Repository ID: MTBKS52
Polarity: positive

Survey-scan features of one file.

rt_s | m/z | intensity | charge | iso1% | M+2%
312 | 102.090 | 1.4e1 | - | - | -
313 | 128.954 | 5.1e1 | - | - | -
313 | 115.965 | 1.5e1 | - | - | -
315 | 401.165 | 1.7e1 | - | - | -
315 | 463.119 | 8.9e0 | - | - | -
316 | 123.043 | 1.2e1 | - | - | -
316 | 875.187 | 1.2e1 | - | - | -
316 | 235.014 | 1.2e1 | - | - | -
316 | 105.032 | 1.1e1 | - | - | -
316 | 247.978 | 7.5e0 | - | - | -
317 | 145.931 | 1.3e1 | - | - | -
318 | 100.509 | 7.1e0 | - | - | -
318 | 590.065 | 2.3e1 | - | - | -
318 | 1531.308 | 1.9e1 | - | - | -
318 | 115.962 | 1.8e1 | - | - | -
318 | 593.052 | 1.7e1 | - | - | -
318 | 426.033 | 1.2e1 | - | - | -
318 | 139.988 | 1.0e1 | - | - | -
318 | 526.144 | 6.1e0 | - | - | -
319 | 494.314 | 1.7e1 | - | - | -
319 | 989.275 | 1.0e1 | - | - | -
319 | 508.117 | 1.1e1 | - | - | -
320 | 186.959 | 3.8e1 | - | - | -
320 | 214.185 | 3.6e1 | - | - | -
320 | 464.129 | 4.7e1 | - | - | -
321 | 115.969 | 1.4e1 | - | - | -
321 | 845.205 | 5.0e1 | - | - | -
321 | 133.096 | 2.5e1 | - | - | -
321 | 130.006 | 1.3e1 | - | - | -
323 | 1122.338 | 1.9e1 | - | - | -
323 | 102.015 | 1.3e1 | - | - | -
324 | 126.957 | 6.1e0 | - | - | -
325 | 835.255 | 2.2e1 | - | - | -
325 | 159.968 | 1.5e1 | - | - | -
325 | 110.015 | 1.2e1 | - | - | -
325 | 171.992 | 1.5e1 | - | - | -
326 | 177.051 | 8.1e0 | - | - | -
327 | 141.960 | 5.1e1 | - | - | -
328 | 156.964 | 1.3e1 | - | - | -
328 | 720.217 | 2.4e1 | - | - | -
